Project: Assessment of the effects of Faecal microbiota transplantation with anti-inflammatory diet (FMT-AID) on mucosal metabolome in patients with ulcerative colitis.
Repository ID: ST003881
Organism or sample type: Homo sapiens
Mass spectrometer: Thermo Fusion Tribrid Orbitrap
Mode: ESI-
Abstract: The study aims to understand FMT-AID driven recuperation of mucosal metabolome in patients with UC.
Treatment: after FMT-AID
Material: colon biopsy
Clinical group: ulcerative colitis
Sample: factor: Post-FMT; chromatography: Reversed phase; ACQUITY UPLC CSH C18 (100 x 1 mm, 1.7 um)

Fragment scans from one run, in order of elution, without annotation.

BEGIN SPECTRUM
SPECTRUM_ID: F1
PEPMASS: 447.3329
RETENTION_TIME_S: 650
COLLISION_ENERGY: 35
Mass	Intensity (%)
61.9881	13
78.9588	100
149.0006	66
153.9989	13
202.9984	12
223.0614	12
252.3113	15
267.1359	12
279.2327	72
311.1686	26
END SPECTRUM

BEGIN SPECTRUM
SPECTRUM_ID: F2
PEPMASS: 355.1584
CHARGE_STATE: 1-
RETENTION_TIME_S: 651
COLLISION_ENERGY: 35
Mass	Intensity (%)
71.0133	5
84.9384	27
88.0400	10
99.9257	10
100.9333	28
116.9282	100
183.0117	8
209.1550	5
311.1689	7
355.1579	48
END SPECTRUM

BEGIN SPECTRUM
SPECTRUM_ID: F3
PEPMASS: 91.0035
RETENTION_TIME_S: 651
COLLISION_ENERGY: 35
Mass	Intensity (%)
66.9076	90
67.0114	100
70.0335	94
70.1019	96
72.9859	96
73.0788	96
78.9154	92
78.9381	88
80.8886	97
83.9177	90
END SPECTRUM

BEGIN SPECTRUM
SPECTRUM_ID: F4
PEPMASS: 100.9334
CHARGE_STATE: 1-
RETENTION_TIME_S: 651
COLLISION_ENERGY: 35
Mass	Intensity (%)
83.9306	42
91.9635	11
96.8825	14
100.9333	100
END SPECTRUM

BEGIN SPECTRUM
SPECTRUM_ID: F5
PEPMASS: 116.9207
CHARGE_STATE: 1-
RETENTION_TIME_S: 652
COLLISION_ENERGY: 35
Mass	Intensity (%)
57.9941	1
71.0500	1
73.0292	8
89.0241	2
99.9255	100
100.9257	7
END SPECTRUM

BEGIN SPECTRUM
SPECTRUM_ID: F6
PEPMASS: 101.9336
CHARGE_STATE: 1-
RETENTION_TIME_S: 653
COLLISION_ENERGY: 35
Mass	Intensity (%)
52.4642	59
61.9491	55
62.3021	66
73.6073	55
79.7039	56
83.9306	100
END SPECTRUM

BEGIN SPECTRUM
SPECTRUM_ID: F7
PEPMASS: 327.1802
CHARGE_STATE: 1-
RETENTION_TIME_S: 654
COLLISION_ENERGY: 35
Mass	Intensity (%)
149.9723	7
149.9810	8
149.9897	9
149.9982	7
150.0143	6
183.0117	19
184.0156	14
185.0076	63
185.0166	11
327.1773	100
END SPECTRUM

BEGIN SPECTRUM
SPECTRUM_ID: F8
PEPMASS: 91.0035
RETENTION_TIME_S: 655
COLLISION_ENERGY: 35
Mass	Intensity (%)
51.8973	74
52.1262	70
56.3574	87
85.0938	100
END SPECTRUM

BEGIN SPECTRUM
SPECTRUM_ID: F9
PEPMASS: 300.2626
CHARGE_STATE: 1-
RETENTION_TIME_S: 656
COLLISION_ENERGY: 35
Mass	Intensity (%)
77.8988	4
78.0446	4
104.9531	4
123.0831	3
159.0539	3
249.2156	4
300.2623	100
END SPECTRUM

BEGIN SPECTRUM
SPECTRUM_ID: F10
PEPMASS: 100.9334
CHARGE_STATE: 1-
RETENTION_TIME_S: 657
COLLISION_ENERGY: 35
Mass	Intensity (%)
56.2197	21
63.1444	16
71.1354	17
83.9307	77
89.6089	20
100.9335	100
END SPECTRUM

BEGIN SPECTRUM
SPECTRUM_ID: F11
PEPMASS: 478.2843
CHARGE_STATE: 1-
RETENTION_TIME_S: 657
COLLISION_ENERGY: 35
Mass	Intensity (%)
78.9587	20
140.0114	9
196.0376	8
197.0411	3
198.0423	3
214.0485	5
279.2327	33
280.2361	49
281.2480	100
478.2859	29
END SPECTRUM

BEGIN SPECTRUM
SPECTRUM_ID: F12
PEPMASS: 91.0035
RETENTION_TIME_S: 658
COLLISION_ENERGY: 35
Mass	Intensity (%)
54.0676	93
63.9112	100
69.5786	89
79.7643	94
END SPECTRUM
